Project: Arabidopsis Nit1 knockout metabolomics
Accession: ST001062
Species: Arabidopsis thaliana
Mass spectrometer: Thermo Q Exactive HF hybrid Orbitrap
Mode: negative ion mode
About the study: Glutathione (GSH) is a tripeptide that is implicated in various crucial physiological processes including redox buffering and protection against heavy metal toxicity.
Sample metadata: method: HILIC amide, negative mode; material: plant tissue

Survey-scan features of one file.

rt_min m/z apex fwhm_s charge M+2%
2.16 112.046 3.7e5 5 - -
2.16 111.008 3.1e5 8 - -
2.16 103.919 3.0e5 2 - -
2.16 159.918 2.9e5 3 - -
2.16 121.028 2.5e5 6 - -
2.16 346.078 1.6e6 4 1 -
2.16 431.192 8.7e5 4 - -
2.16 282.010 6.0e5 4 - -
2.16 282.902 5.3e5 3 - -
2.16 815.499 3.6e5 3 - -
2.16 431.077 3.1e5 5 - -
2.16 449.113 2.8e5 5 - -
2.18 147.029 3.3e6 6 1 -
2.18 254.015 7.9e5 16 - -
2.18 541.140 3.6e5 4 - -
2.18 164.937 3.6e5 5 - -
2.18 327.014 2.8e5 8 - -
2.18 310.042 2.7e5 7 - -
2.19 87.007 3.2e6 4 - -
2.19 432.187 1.8e6 5 1 -
2.19 61.395 9.2e5 5 - -
2.19 640.153 7.0e5 8 1 -
2.19 444.079 6.5e5 6 - -
2.19 340.089 6.1e5 3 - -
2.19 577.157 6.1e5 3 1 -
2.19 99.008 4.7e5 4 - -
2.19 126.019 3.3e5 3 - -
2.19 264.019 3.2e5 4 - -
2.20 383.073 1.7e6 6 - -
2.20 324.057 3.0e5 4 - -
2.20 89.023 4.3e5 2 - -
2.22 186.905 3.4e6 13 - -
2.22 188.903 1.9e6 4 - -
2.22 159.886 1.7e6 18 - -
2.22 248.894 1.7e6 18 - -
2.22 161.884 1.3e6 16 - -
2.22 359.078 4.8e5 4 - -
2.22 320.078 2.9e5 3 - -
2.23 155.873 3.1e5 3 - -
2.23 384.077 3.4e5 4 - -
2.24 420.152 6.1e5 6 - -
2.24 461.088 5.3e5 6 - -
2.25 62.398 5.5e5 4 - -
2.26 61.580 6.0e5 3 - -
2.27 62.398 4.0e5 3 - -
2.28 403.085 8.2e5 5 - -
2.29 254.015 8.0e5 6 - -
2.29 449.114 5.4e5 2 - -
2.29 313.054 4.1e5 2 - -
2.30 84.008 2.0e6 12 - -
2.30 129.018 8.4e5 13 - -
2.30 159.918 2.3e5 10 - -
2.31 87.007 3.4e6 5 - -
2.31 443.096 1.2e6 4 - -
2.31 430.063 2.2e5 3 - -
2.33 396.105 2.0e6 4 1 -
2.33 448.110 2.0e6 8 - -
2.33 431.077 1.4e6 7 - -
2.33 62.588 1.3e6 10 - -
2.33 349.086 1.3e6 6 - -
2.33 200.019 1.1e6 33 - -
2.33 191.019 7.6e5 5 - -
2.33 282.902 5.6e5 4 - -
2.33 367.078 4.0e5 7 - -
2.33 238.040 3.7e5 7 - -
2.33 103.020 2.6e5 7 - -
2.34 388.074 2.6e6 4 1 -
2.34 182.045 8.0e5 6 - -
2.34 416.085 6.3e5 4 - -
2.36 445.093 1.2e6 5 - -
2.36 162.913 5.9e5 6 - -
2.37 414.077 9.2e5 6 - -
2.37 61.395 1.3e6 10 - -
2.38 293.167 5.5e5 2 - -
2.39 406.099 9.8e5 6 - -
2.39 446.167 5.1e5 3 - -
2.39 303.887 4.3e5 3 - -
2.44 263.016 2.8e6 34 - -
2.44 265.912 1.2e6 4 - -
2.44 444.078 1.1e6 2 - -
2.45 241.910 1.5e6 2 - -
2.45 480.136 1.4e6 4 - -
2.45 322.042 2.4e5 5 - -
2.47 432.188 4.5e5 5 - -
2.50 241.892 2.5e5 10 - -
2.52 61.395 1.6e6 10 - -
2.52 461.088 1.2e6 7 - -
2.52 175.024 8.7e5 3 - -
2.55 346.078 2.3e5 4 - -
2.57 353.161 5.9e5 4 - -
2.58 269.907 1.3e6 5 - -
2.58 286.897 5.8e5 4 - -
2.58 144.922 2.1e5 4 - -
2.59 431.077 2.0e6 4 - -
2.59 195.052 1.3e6 3 - -
2.59 116.927 5.6e5 3 - -
2.60 387.087 1.2e6 6 - -
2.60 239.903 1.1e6 16 - -
2.60 62.388 2.7e5 4 - -
2.60 61.590 2.3e5 9 - -
2.61 61.395 1.6e6 4 - -
2.62 241.892 2.7e5 2 - -
2.63 446.167 1.0e6 6 - -
2.63 432.188 5.7e5 3 - -
2.63 283.024 5.4e5 4 - -
2.63 62.399 5.3e5 7 - -
2.67 110.975 6.5e5 5 - -
2.68 448.110 1.1e6 5 - -
2.68 324.057 1.1e6 2 - -
2.68 265.912 1.0e6 4 - -
2.68 200.019 9.2e5 5 - -
2.68 248.894 8.5e5 3 - -
2.68 254.015 7.2e5 2 - -
2.69 269.907 1.2e6 2 - -
2.69 303.887 5.6e5 3 - -
2.69 149.912 2.2e5 18 - -
2.72 182.045 3.0e5 8 - -
2.74 61.395 1.8e6 5 - -
2.74 247.892 3.2e5 29 - -
2.74 161.884 2.6e5 6 - -
2.75 286.897 2.4e5 6 - -
2.79 124.983 2.3e6 43 - -
2.79 236.005 2.6e5 2 - -
2.80 62.588 1.4e6 3 - -
2.80 324.058 8.8e5 4 - -
2.80 61.420 2.9e5 6 - -
2.80 197.906 2.5e5 4 - -
2.81 62.561 2.9e5 9 - -
2.82 241.892 3.1e5 5 - -
2.83 61.983 3.2e6 3 - -
2.86 62.588 1.6e6 2 - -
2.86 269.907 1.4e6 3 - -
2.86 442.093 1.2e6 3 - -
2.86 103.919 9.1e5 6 - -
2.86 415.082 9.0e5 2 - -
2.86 248.894 6.8e5 3 - -
2.86 173.008 6.0e5 4 - -
2.86 283.024 3.5e5 7 - -
2.88 164.937 2.9e5 7 - -
2.89 175.024 1.8e6 5 - -
2.89 345.046 1.2e6 7 - -
2.89 112.027 1.2e6 6 - -
2.89 408.042 8.7e5 5 - -
2.89 241.892 3.5e5 6 - -
2.90 193.910 2.9e5 10 - -
2.91 385.114 2.2e6 8 - -
2.91 112.030 6.7e5 6 - -
2.91 245.030 5.2e5 7 - -
2.94 164.937 3.7e5 9 - -
2.95 582.184 1.7e6 7 - -
2.95 357.156 1.6e6 4 - -
2.95 103.919 9.7e5 3 - -
2.95 61.590 3.5e5 6 - -
2.96 287.041 3.2e5 4 - -
2.99 197.906 9.2e5 2 - -
2.99 100.932 6.8e5 3 - -
2.99 335.073 3.3e5 7 - -
2.99 115.920 2.9e5 4 - -
3.03 245.902 2.3e5 5 - -
3.05 286.897 3.5e5 6 - -
3.06 62.587 2.1e6 12 - -
3.07 449.186 2.7e6 6 1 -
3.07 146.962 3.4e5 3 - -
3.08 191.019 2.4e5 3 - -
3.10 237.140 2.6e6 3 - -
3.10 269.907 1.5e6 4 - -
3.11 560.275 8.9e5 3 - -
3.14 62.388 5.3e5 15 - -
3.16 62.561 3.7e5 7 - -
3.17 91.002 3.1e5 6 - -
3.18 204.023 5.9e5 4 - -
3.19 308.026 3.0e5 4 - -
3.20 265.912 1.3e6 11 - -
3.20 173.008 3.3e5 7 - -
3.21 240.902 1.9e6 7 - -
3.21 188.903 6.7e5 6 - -
3.22 282.902 8.8e5 2 - -
3.22 241.892 3.8e5 17 - -
3.23 186.905 1.6e6 11 - -
3.23 175.024 1.2e6 7 - -
3.23 254.015 1.0e6 5 - -
3.23 116.927 6.5e5 11 - -
3.23 193.910 2.7e5 8 - -
3.25 149.912 7.2e5 11 - -
3.26 211.024 3.3e6 6 - -
3.26 212.004 8.9e5 3 - -
3.26 162.913 3.7e5 12 - -
3.29 62.561 3.6e5 5 - -
3.31 61.395 1.9e6 3 - -
3.31 282.103 8.3e5 4 - -
3.31 269.906 1.3e6 6 - -
3.31 334.011 8.3e5 2 - -
3.31 287.041 3.9e5 9 - -
3.33 218.103 2.7e6 5 - -
3.33 200.019 6.1e5 5 - -
3.36 62.587 2.4e6 6 - -
3.36 61.395 2.4e6 9 - -
3.38 175.024 1.9e6 8 - -
3.38 408.042 1.1e6 4 - -
3.38 112.027 4.8e5 5 - -
